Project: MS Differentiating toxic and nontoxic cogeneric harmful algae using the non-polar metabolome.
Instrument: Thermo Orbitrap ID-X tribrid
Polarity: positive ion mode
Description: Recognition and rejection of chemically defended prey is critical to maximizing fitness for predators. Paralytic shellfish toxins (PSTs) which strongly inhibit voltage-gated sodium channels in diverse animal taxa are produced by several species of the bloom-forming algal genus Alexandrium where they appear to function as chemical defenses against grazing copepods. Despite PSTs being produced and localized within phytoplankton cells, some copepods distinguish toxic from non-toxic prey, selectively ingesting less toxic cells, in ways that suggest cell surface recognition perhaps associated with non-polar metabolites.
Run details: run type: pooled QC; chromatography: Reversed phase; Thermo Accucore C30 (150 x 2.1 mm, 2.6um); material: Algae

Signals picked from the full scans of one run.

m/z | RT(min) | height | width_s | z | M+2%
903.748 | 7.03 | 6.9e5 | 8 | - | -
1765.488 | 7.03 | 6.6e5 | 4 | 1 | -
954.776 | 7.04 | 4.0e6 | 4 | 1 | 91
1006.786 | 7.04 | 3.8e6 | 3 | - | -
982.786 | 7.04 | 3.0e6 | 3 | 1 | 32
970.786 | 7.04 | 2.3e6 | 4 | 1 | -
1021.805 | 7.04 | 1.9e6 | 8 | - | -
980.792 | 7.04 | 1.5e6 | 4 | 1 | -
929.615 | 7.04 | 8.3e5 | 6 | 1 | -
902.781 | 7.04 | 8.1e5 | 6 | 1 | -
928.739 | 7.04 | 7.7e5 | 4 | 1 | -
928.797 | 7.04 | 7.2e5 | 5 | 1 | -
878.781 | 7.04 | 6.9e5 | 4 | - | -
1077.758 | 7.04 | 6.3e5 | 2 | 1 | -
876.729 | 7.04 | 6.1e5 | 6 | - | -
1070.817 | 7.05 | 4.4e6 | 3 | 1 | -
924.708 | 7.05 | 3.7e6 | 3 | 1 | -
858.719 | 7.05 | 2.8e6 | 13 | 1 | 29
996.801 | 7.05 | 2.0e6 | 4 | 1 | 27
952.797 | 7.05 | 1.2e6 | 3 | - | -
883.722 | 7.05 | 1.1e6 | 6 | - | -
697.718 | 7.05 | 1.0e6 | 3 | 1 | -
918.718 | 7.05 | 9.4e5 | 5 | 1 | -
1158.818 | 7.05 | 9.0e5 | 3 | 1 | 49
1366.404 | 7.05 | 7.4e5 | 2 | 1 | -
902.745 | 7.05 | 7.4e5 | 9 | - | -
968.828 | 7.05 | 5.6e5 | 6 | - | -
610.613 | 7.06 | 3.7e6 | 4 | 1 | -
1046.817 | 7.06 | 3.6e6 | 3 | 1 | 41
967.679 | 7.06 | 3.5e6 | 4 | 1 | 20
934.750 | 7.06 | 3.0e6 | 6 | - | -
991.679 | 7.06 | 2.8e6 | 4 | 1 | 30
991.758 | 7.06 | 2.2e6 | 3 | - | -
898.692 | 7.06 | 2.0e6 | 4 | - | -
1606.153 | 7.06 | 1.9e6 | 3 | 1 | 38
1014.755 | 7.06 | 1.8e6 | 4 | 1 | -
882.697 | 7.06 | 1.4e6 | 3 | 1 | -
978.813 | 7.06 | 9.2e5 | 3 | 1 | -
1932.417 | 7.06 | 8.9e5 | 2 | - | -
784.645 | 7.06 | 1.9e6 | 5 | 1 | -
742.635 | 7.06 | 1.5e6 | 4 | 1 | -
1124.834 | 7.06 | 1.3e6 | 3 | 1 | -
810.697 | 7.06 | 6.5e5 | 8 | - | -
1103.774 | 7.06 | 5.9e5 | 3 | 1 | -
906.755 | 7.07 | 2.0e6 | 9 | - | -
1056.820 | 7.07 | 1.4e6 | 6 | 1 | -
1882.574 | 7.07 | 1.2e6 | 3 | 1 | -
1840.507 | 7.07 | 1.0e6 | 2 | 1 | 84
921.774 | 7.07 | 9.9e5 | 8 | - | -
865.690 | 7.07 | 7.1e5 | 4 | 1 | -
1082.836 | 7.08 | 2.6e6 | 8 | 1 | -
716.619 | 7.08 | 8.5e5 | 4 | 1 | -
861.737 | 7.08 | 6.2e5 | 7 | - | -
960.765 | 7.08 | 5.6e5 | 9 | - | -
772.645 | 7.08 | 5.5e5 | 4 | - | -
804.672 | 7.09 | 3.7e6 | 3 | 1 | 19
1050.785 | 7.09 | 1.5e6 | 4 | 1 | 25
841.632 | 7.09 | 1.3e6 | 6 | 1 | -
834.719 | 7.09 | 9.5e5 | 9 | - | -
810.719 | 7.09 | 7.5e5 | 4 | - | -
815.675 | 7.09 | 5.7e5 | 8 | - | -
1500.390 | 7.10 | 2.9e6 | 5 | 1 | -
1506.122 | 7.10 | 2.3e6 | 4 | 1 | 54
1157.348 | 7.10 | 9.8e5 | 3 | 1 | 49
1169.342 | 7.10 | 7.6e5 | 4 | 1 | 76
536.577 | 7.10 | 6.0e5 | 3 | - | -
862.713 | 7.10 | 5.9e5 | 3 | - | -
1155.327 | 7.11 | 3.5e6 | 4 | 1 | 87
959.789 | 7.11 | 2.1e6 | 4 | 1 | -
893.662 | 7.11 | 2.1e6 | 3 | 1 | -
973.805 | 7.11 | 1.9e6 | 3 | 1 | -
916.739 | 7.11 | 1.5e6 | 3 | 1 | -
760.645 | 7.11 | 1.3e6 | 3 | 1 | -
1200.938 | 7.11 | 1.3e6 | 3 | 1 | 36
990.797 | 7.11 | 8.7e5 | 3 | 1 | -
1156.347 | 7.11 | 8.3e5 | 3 | - | -
943.679 | 7.12 | 4.2e6 | 3 | 1 | 31
966.755 | 7.12 | 3.5e6 | 3 | 1 | 26
642.603 | 7.12 | 2.3e6 | 3 | 1 | -
647.559 | 7.12 | 6.8e5 | 3 | - | -
1001.742 | 7.12 | 6.1e5 | 3 | - | -
1873.500 | 7.12 | 5.7e5 | 3 | 1 | 90
864.677 | 7.12 | 5.6e5 | 8 | - | -
696.614 | 7.12 | 5.6e5 | 5 | 1 | -
880.761 | 7.13 | 4.4e6 | 3 | 1 | 17
993.694 | 7.13 | 3.6e6 | 2 | 1 | 22
1072.833 | 7.13 | 3.5e6 | 3 | 1 | 28
854.745 | 7.13 | 3.1e6 | 4 | 1 | 14
878.745 | 7.13 | 2.3e6 | 3 | 1 | -
904.760 | 7.13 | 2.3e6 | 4 | 1 | -
1016.770 | 7.13 | 2.2e6 | 2 | - | -
886.750 | 7.13 | 1.9e6 | 3 | 1 | -
950.723 | 7.13 | 1.5e6 | 3 | 1 | -
920.770 | 7.13 | 1.5e6 | 8 | - | -
859.700 | 7.13 | 1.1e6 | 2 | - | -
885.716 | 7.13 | 1.0e6 | 3 | - | -
1082.817 | 7.13 | 8.8e5 | 3 | 1 | -
1441.423 | 7.13 | 7.9e5 | 3 | 1 | 93
565.603 | 7.13 | 5.9e5 | 3 | - | -
994.786 | 7.13 | 5.3e5 | 4 | - | -
1000.739 | 7.13 | 5.3e5 | 4 | - | -
1058.817 | 7.14 | 4.1e6 | 4 | 1 | 37
1807.381 | 7.14 | 7.1e5 | 5 | 1 | 96
1948.480 | 7.14 | 6.6e5 | 4 | 1 | 74
1032.880 | 7.14 | 6.1e5 | 7 | 1 | -
932.734 | 7.14 | 6.0e5 | 5 | - | -
748.645 | 7.14 | 5.9e5 | 5 | - | -
1957.593 | 7.15 | 1.8e6 | 3 | 1 | -
907.758 | 7.15 | 1.5e6 | 8 | 1 | -
1018.864 | 7.15 | 1.1e6 | 5 | 1 | -
1341.079 | 7.15 | 9.8e5 | 5 | 1 | -
982.786 | 7.15 | 9.4e5 | 5 | - | -
684.614 | 7.15 | 8.9e5 | 5 | - | -
1781.367 | 7.15 | 6.9e5 | 3 | 1 | 87
1956.592 | 7.15 | 6.0e5 | 4 | - | -
1300.035 | 7.15 | 6.0e5 | 5 | - | -
1096.852 | 7.16 | 2.0e6 | 5 | 1 | -
1857.396 | 7.16 | 9.3e5 | 2 | 1 | 74
1832.385 | 7.16 | 6.7e5 | 2 | 1 | -
835.722 | 7.16 | 6.6e5 | 9 | - | -
1440.422 | 7.16 | 6.0e5 | 3 | - | -
1755.351 | 7.17 | 4.4e6 | 3 | 1 | 82
936.766 | 7.17 | 3.9e6 | 4 | 1 | -
1703.319 | 7.17 | 2.4e6 | 3 | 1 | 56
848.677 | 7.17 | 2.1e6 | 3 | 1 | 22
982.750 | 7.17 | 1.4e6 | 3 | 1 | -
824.677 | 7.17 | 1.2e6 | 10 | - | -
173.448 | 7.17 | 1.2e6 | 6 | - | -
1070.836 | 7.17 | 8.9e5 | 7 | 1 | -
902.723 | 7.17 | 6.0e5 | 4 | - | -
1647.485 | 7.17 | 5.4e5 | 4 | - | -
942.755 | 7.18 | 2.7e6 | 3 | 1 | -
798.661 | 7.18 | 1.8e6 | 4 | 1 | 15
948.786 | 7.18 | 1.8e6 | 5 | 1 | 25
718.635 | 7.18 | 1.6e6 | 3 | 1 | -
962.781 | 7.18 | 1.6e6 | 3 | 1 | -
1734.289 | 7.18 | 1.3e6 | 4 | 1 | 75
945.610 | 7.18 | 1.3e6 | 3 | - | -
928.739 | 7.18 | 1.0e6 | 3 | 1 | -
1760.306 | 7.18 | 9.3e5 | 3 | 1 | 100
1006.844 | 7.18 | 8.6e5 | 4 | 1 | -
986.781 | 7.18 | 7.5e5 | 5 | 1 | -
867.705 | 7.18 | 6.6e5 | 3 | - | -
493.408 | 7.18 | 6.5e5 | 6 | - | -
1456.107 | 7.18 | 5.3e5 | 5 | - | -
928.760 | 7.18 | 3.7e6 | 6 | 1 | -
1574.408 | 7.18 | 3.6e6 | 4 | 1 | -
595.472 | 7.18 | 9.2e5 | 3 | - | -
933.766 | 7.18 | 6.0e5 | 6 | - | -
1081.826 | 7.18 | 5.3e5 | 9 | - | -
888.765 | 7.19 | 1.7e6 | 4 | 1 | -
980.791 | 7.19 | 1.7e6 | 7 | 1 | 17
746.608 | 7.19 | 7.7e5 | 3 | - | -
1948.517 | 7.19 | 7.5e5 | 2 | 1 | 84
1834.401 | 7.19 | 7.4e5 | 4 | 1 | -
933.716 | 7.19 | 5.9e5 | 9 | 1 | -
907.621 | 7.19 | 5.9e5 | 4 | 1 | -
976.760 | 7.19 | 5.4e5 | 3 | - | -
1229.346 | 7.20 | 3.8e6 | 5 | 1 | 93
1034.817 | 7.20 | 3.5e6 | 4 | 1 | 38
916.730 | 7.20 | 3.4e6 | 5 | 1 | -
838.750 | 7.20 | 1.7e6 | 4 | 1 | -
959.731 | 7.20 | 1.3e6 | 4 | 1 | -
864.765 | 7.20 | 1.2e6 | 3 | 1 | -
1273.414 | 7.20 | 1.0e6 | 3 | 1 | -
1419.137 | 7.20 | 9.8e5 | 4 | 1 | 63
1243.361 | 7.20 | 8.7e5 | 3 | 1 | 88
861.589 | 7.20 | 8.5e5 | 3 | 1 | -
865.690 | 7.20 | 7.7e5 | 6 | 1 | -
992.771 | 7.21 | 1.2e6 | 3 | - | -
1445.153 | 7.21 | 7.2e5 | 3 | - | -
1019.710 | 7.22 | 4.2e6 | 4 | 1 | 30
1048.833 | 7.22 | 2.6e6 | 4 | 1 | 41
969.694 | 7.22 | 2.4e6 | 3 | 1 | 23
1042.786 | 7.22 | 2.3e6 | 4 | 1 | -
926.723 | 7.22 | 1.3e6 | 8 | 1 | -
956.783 | 7.22 | 1.0e6 | 4 | - | -
1098.849 | 7.23 | 4.2e6 | 3 | 1 | 35
922.771 | 7.23 | 1.9e6 | 4 | 1 | 25
1006.865 | 7.23 | 1.4e6 | 3 | 1 | -
1230.366 | 7.23 | 1.0e6 | 3 | 1 | 74
1234.342 | 7.23 | 8.9e5 | 4 | - | -
825.680 | 7.23 | 8.3e5 | 9 | - | -
1501.967 | 7.23 | 7.9e5 | 3 | 1 | 35
906.776 | 7.23 | 6.5e5 | 7 | - | -
1272.413 | 7.23 | 5.4e5 | 3 | - | -
860.734 | 7.24 | 3.1e6 | 7 | 1 | -
843.648 | 7.24 | 2.8e6 | 4 | 1 | 12
912.765 | 7.24 | 2.5e6 | 12 | 1 | 20
992.849 | 7.24 | 1.7e6 | 4 | 1 | 34
173.449 | 7.24 | 8.9e5 | 5 | - | -
1885.425 | 7.24 | 8.4e5 | 3 | 1 | 84
1836.416 | 7.24 | 7.2e5 | 6 | 1 | -
917.721 | 7.24 | 6.5e5 | 7 | 1 | -
1860.416 | 7.24 | 5.7e5 | 2 | - | -
894.755 | 7.24 | 5.6e5 | 3 | - | -
699.596 | 7.25 | 4.3e6 | 4 | 1 | 11
786.701 | 7.25 | 2.9e6 | 4 | 1 | 13
800.716 | 7.25 | 2.3e6 | 4 | 1 | -
867.727 | 7.25 | 1.2e6 | 3 | - | -
1684.354 | 7.25 | 8.1e5 | 2 | 1 | -
895.758 | 7.25 | 6.6e5 | 5 | - | -
1446.157 | 7.25 | 6.6e5 | 5 | - | -
896.733 | 7.25 | 5.6e5 | 3 | - | -
1002.755 | 7.25 | 5.4e5 | 4 | - | -
867.648 | 7.26 | 3.7e6 | 4 | 1 | 20
850.692 | 7.26 | 2.9e6 | 5 | 1 | 25
1759.382 | 7.26 | 1.6e6 | 3 | 1 | 81
1738.321 | 7.26 | 9.2e5 | 2 | 1 | 62
913.620 | 7.26 | 7.9e5 | 3 | 1 | -
1708.354 | 7.26 | 7.9e5 | 2 | 1 | -
1764.337 | 7.26 | 6.4e5 | 3 | 1 | 65
1733.366 | 7.27 | 1.6e6 | 3 | 1 | 61
744.651 | 7.27 | 5.7e5 | 3 | 1 | -
836.734 | 7.28 | 4.3e6 | 4 | 1 | -
1649.428 | 7.28 | 3.7e6 | 3 | 1 | 81
886.750 | 7.28 | 3.5e6 | 8 | 1 | -
900.708 | 7.28 | 2.5e6 | 5 | 1 | -
906.812 | 7.28 | 2.2e6 | 4 | 1 | 17
932.828 | 7.28 | 1.5e6 | 4 | 1 | 24
920.828 | 7.28 | 9.5e5 | 4 | 1 | -
919.758 | 7.28 | 9.5e5 | 3 | - | -
946.843 | 7.28 | 9.2e5 | 3 | 1 | 46
930.812 | 7.28 | 9.2e5 | 6 | 1 | -
774.661 | 7.28 | 9.1e5 | 5 | 1 | -
956.828 | 7.28 | 8.5e5 | 5 | 1 | -
908.734 | 7.28 | 7.9e5 | 4 | - | -
841.690 | 7.28 | 6.0e5 | 6 | - | -
1811.412 | 7.28 | 5.9e5 | 3 | - | -
868.709 | 7.28 | 5.4e5 | 3 | - | -
369.352 | 7.28 | 5.4e5 | 4 | - | -
762.661 | 7.29 | 4.0e6 | 4 | 1 | 12
856.739 | 7.29 | 2.3e6 | 3 | 1 | 18
1648.427 | 7.29 | 1.7e6 | 4 | - | -
870.755 | 7.29 | 1.6e6 | 4 | 1 | 19
1376.953 | 7.29 | 9.5e5 | 3 | 1 | -
943.736 | 7.29 | 8.7e5 | 6 | 1 | -
832.739 | 7.29 | 7.2e5 | 4 | 1 | -
1010.817 | 7.29 | 3.9e6 | 5 | 1 | 26
1024.833 | 7.29 | 2.3e6 | 4 | 1 | 32
1096.852 | 7.29 | 1.5e6 | 4 | 1 | -
968.770 | 7.29 | 1.4e6 | 4 | 1 | -
698.630 | 7.29 | 6.1e5 | 5 | - | -
995.710 | 7.30 | 4.0e6 | 3 | 1 | 25
1074.848 | 7.30 | 4.0e6 | 3 | 1 | 27
945.694 | 7.30 | 2.4e6 | 3 | 1 | 20
791.616 | 7.30 | 1.1e6 | 3 | 1 | -
882.755 | 7.30 | 8.4e5 | 4 | - | -
890.781 | 7.30 | 8.1e5 | 6 | 1 | -
962.781 | 7.30 | 7.2e5 | 7 | - | -
1964.479 | 7.30 | 6.6e5 | 3 | 1 | -
824.713 | 7.31 | 3.9e6 | 4 | 1 | 24
838.728 | 7.31 | 2.4e6 | 3 | 1 | 19
1110.848 | 7.31 | 1.8e6 | 4 | 1 | 39
1045.725 | 7.31 | 1.6e6 | 4 | 1 | 23
754.635 | 7.31 | 1.5e6 | 3 | 1 | -
1124.864 | 7.31 | 1.3e6 | 3 | 1 | 34
895.679 | 7.31 | 8.8e5 | 3 | - | -
737.608 | 7.31 | 8.7e5 | 3 | - | -
1069.805 | 7.31 | 7.9e5 | 3 | 1 | -
883.758 | 7.31 | 7.7e5 | 5 | - | -
738.612 | 7.31 | 7.3e5 | 3 | - | -
1006.843 | 7.31 | 7.0e5 | 7 | 1 | -
1402.967 | 7.32 | 2.3e6 | 4 | 1 | 49
937.769 | 7.32 | 1.5e6 | 5 | - | -
952.739 | 7.32 | 7.4e5 | 6 | - | -
964.796 | 7.32 | 7.1e5 | 7 | - | -
1346.431 | 7.32 | 6.9e5 | 2 | 1 | -
810.697 | 7.32 | 5.8e5 | 3 | - | -
720.650 | 7.32 | 5.8e5 | 3 | - | -
784.703 | 7.32 | 5.6e5 | 4 | - | -
1303.364 | 7.33 | 2.4e6 | 4 | - | -
1304.385 | 7.33 | 7.7e5 | 3 | 1 | -
1304.365 | 7.34 | 3.1e6 | 4 | 1 | 61
893.742 | 7.34 | 9.4e5 | 4 | 1 | -
173.449 | 7.34 | 6.8e5 | 3 | - | -
784.718 | 7.34 | 6.6e5 | 4 | 1 | -
1888.446 | 7.34 | 5.9e5 | 3 | - | -
871.822 | 7.34 | 5.8e5 | 3 | 1 | -
869.663 | 7.35 | 2.3e6 | 5 | 1 | 25
1811.412 | 7.35 | 1.3e6 | 3 | 1 | 78
1762.400 | 7.35 | 1.2e6 | 3 | 1 | -
838.750 | 7.35 | 1.1e6 | 4 | 1 | -
944.761 | 7.35 | 1.1e6 | 4 | - | -
1736.385 | 7.35 | 1.0e6 | 2 | - | -
1327.063 | 7.35 | 8.1e5 | 4 | 1 | 48
843.705 | 7.35 | 7.4e5 | 5 | 1 | -
935.652 | 7.35 | 7.1e5 | 3 | 1 | -
1785.397 | 7.35 | 7.0e5 | 3 | 1 | -
1766.351 | 7.35 | 6.8e5 | 2 | 1 | -
1728.443 | 7.35 | 5.3e5 | 7 | - | -
948.801 | 7.36 | 4.0e6 | 4 | 1 | 24
876.708 | 7.36 | 2.8e6 | 4 | 1 | 15
800.677 | 7.36 | 1.1e6 | 6 | 1 | -
970.786 | 7.36 | 9.3e5 | 4 | - | -
1317.380 | 7.36 | 6.6e5 | 3 | 1 | 98
1816.368 | 7.36 | 6.5e5 | 3 | 1 | -
920.768 | 7.36 | 6.0e5 | 4 | - | -
1019.831 | 7.36 | 5.8e5 | 3 | - | -
724.645 | 7.36 | 5.6e5 | 5 | 1 | -
942.755 | 7.37 | 3.8e6 | 4 | - | -
1723.446 | 7.37 | 1.5e6 | 6 | 1 | 108
1421.153 | 7.37 | 9.8e5 | 4 | 1 | 62
1510.153 | 7.37 | 5.8e5 | 2 | 1 | 53
908.792 | 7.38 | 4.6e6 | 4 | 1 | 12
1447.169 | 7.38 | 2.5e6 | 4 | 1 | 45
1473.184 | 7.38 | 1.4e6 | 4 | 1 | 49
1727.443 | 7.38 | 8.8e5 | 7 | - | -
913.747 | 7.38 | 8.7e5 | 4 | - | -
858.755 | 7.39 | 4.0e6 | 4 | 1 | 18
872.770 | 7.39 | 2.9e6 | 4 | 1 | 14
793.632 | 7.39 | 2.4e6 | 3 | 1 | 14
882.776 | 7.39 | 2.0e6 | 4 | 1 | -
816.708 | 7.39 | 1.3e6 | 4 | 1 | -
971.710 | 7.40 | 1.2e6 | 3 | 1 | -
887.732 | 7.40 | 5.5e5 | 3 | - | -
1043.789 | 7.40 | 3.9e6 | 4 | 1 | 8
845.663 | 7.40 | 3.0e6 | 4 | 1 | 17
978.755 | 7.40 | 2.2e6 | 3 | 1 | 31
868.739 | 7.40 | 1.8e6 | 3 | 1 | -
1722.445 | 7.40 | 1.1e6 | 6 | - | -
1050.849 | 7.40 | 1.0e6 | 3 | 1 | -
1405.122 | 7.40 | 8.6e5 | 4 | 1 | -
888.765 | 7.40 | 8.2e5 | 11 | - | -
846.718 | 7.40 | 6.1e5 | 3 | - | -
918.755 | 7.41 | 4.6e6 | 3 | 1 | 25
1726.444 | 7.41 | 1.4e6 | 6 | - | -
1713.395 | 7.41 | 1.1e6 | 4 | 1 | 74
1431.137 | 7.41 | 6.2e5 | 4 | 1 | -
1644.124 | 7.41 | 5.4e5 | 3 | 1 | -
946.786 | 7.42 | 1.8e6 | 4 | 1 | -
1505.015 | 7.42 | 1.1e6 | 3 | 1 | 52
1768.366 | 7.42 | 8.0e5 | 4 | 1 | -
932.770 | 7.42 | 5.4e5 | 5 | - | -
1763.411 | 7.43 | 3.1e6 | 3 | 1 | 65
776.677 | 7.43 | 1.3e6 | 7 | 1 | -
1737.397 | 7.43 | 1.0e6 | 5 | 1 | 85
1027.842 | 7.43 | 8.6e5 | 3 | - | -
1421.451 | 7.43 | 7.9e5 | 5 | 1 | -
1379.405 | 7.43 | 7.1e5 | 4 | 1 | -
1378.383 | 7.44 | 3.5e6 | 4 | 1 | 65
852.708 | 7.44 | 2.7e6 | 6 | 1 | 32
712.645 | 7.44 | 2.6e6 | 4 | 1 | -
1377.383 | 7.44 | 2.5e6 | 4 | - | -
1837.428 | 7.44 | 2.0e6 | 3 | 1 | 100
1863.444 | 7.44 | 2.0e6 | 3 | 1 | 94
1787.412 | 7.44 | 1.6e6 | 3 | 1 | -
1818.382 | 7.44 | 9.9e5 | 3 | 1 | 65
997.805 | 7.44 | 8.7e5 | 4 | - | -
1761.397 | 7.44 | 6.7e5 | 3 | - | -
1392.399 | 7.44 | 6.1e5 | 3 | 1 | 63
1218.385 | 7.44 | 5.8e5 | 3 | - | -
968.771 | 7.45 | 3.9e6 | 4 | 1 | 25
1762.400 | 7.45 | 1.2e6 | 3 | - | -
921.694 | 7.45 | 1.1e6 | 4 | - | -
1811.412 | 7.45 | 9.1e5 | 3 | 1 | -
826.692 | 7.46 | 3.5e6 | 4 | 1 | 14
929.743 | 7.46 | 2.6e6 | 4 | 1 | -
1000.833 | 7.46 | 2.0e6 | 4 | - | -
173.449 | 7.46 | 1.4e6 | 4 | - | -
866.781 | 7.46 | 1.1e6 | 5 | 1 | -
889.769 | 7.46 | 5.8e5 | 11 | - | -
958.786 | 7.47 | 4.3e6 | 3 | 1 | -
972.802 | 7.47 | 3.8e6 | 4 | 1 | -
1018.786 | 7.47 | 2.7e6 | 4 | 1 | 29
892.796 | 7.47 | 1.7e6 | 3 | 1 | -
893.663 | 7.47 | 1.3e6 | 4 | 1 | -
996.801 | 7.47 | 1.2e6 | 4 | - | -
1382.379 | 7.47 | 8.3e5 | 4 | - | -
896.770 | 7.47 | 8.3e5 | 7 | - | -
956.791 | 7.47 | 7.3e5 | 7 | 1 | -
983.789 | 7.47 | 5.6e5 | 5 | - | -
982.786 | 7.47 | 5.4e5 | 4 | - | -
884.771 | 7.48 | 3.7e6 | 4 | 1 | 20
1036.833 | 7.48 | 1.4e6 | 8 | 1 | -
1796.464 | 7.48 | 1.3e6 | 4 | 1 | -
1409.939 | 7.48 | 6.3e5 | 4 | 1 | -
1068.802 | 7.49 | 3.6e6 | 4 | 1 | 43
1544.093 | 7.49 | 2.2e6 | 4 | 1 | 55
842.724 | 7.49 | 1.1e6 | 4 | 1 | -
822.755 | 7.49 | 7.2e5 | 5 | - | -
738.661 | 7.50 | 3.2e6 | 4 | 1 | 13
898.786 | 7.50 | 2.5e6 | 4 | 1 | -
1076.864 | 7.50 | 1.9e6 | 3 | 1 | -
786.734 | 7.50 | 1.8e6 | 3 | 1 | -
873.839 | 7.50 | 1.4e6 | 4 | 1 | -
1430.999 | 7.50 | 1.3e6 | 3 | 1 | 54
887.854 | 7.50 | 9.4e5 | 4 | 1 | -
808.739 | 7.50 | 7.2e5 | 6 | 1 | -
1106.838 | 7.50 | 5.6e5 | 5 | 1 | -
764.677 | 7.51 | 2.8e6 | 4 | 1 | 16
1062.849 | 7.51 | 2.3e6 | 3 | 1 | 33
819.648 | 7.51 | 1.7e6 | 3 | 1 | -
997.726 | 7.51 | 1.6e6 | 3 | 1 | 38
940.796 | 7.51 | 1.3e6 | 3 | 1 | -
815.547 | 7.51 | 9.7e5 | 4 | 1 | -
1020.802 | 7.51 | 9.2e5 | 3 | 1 | -
1020.880 | 7.51 | 6.5e5 | 3 | 1 | -
835.758 | 7.51 | 5.5e5 | 3 | - | -
478.389 | 7.51 | 3.6e6 | 17 | - | -
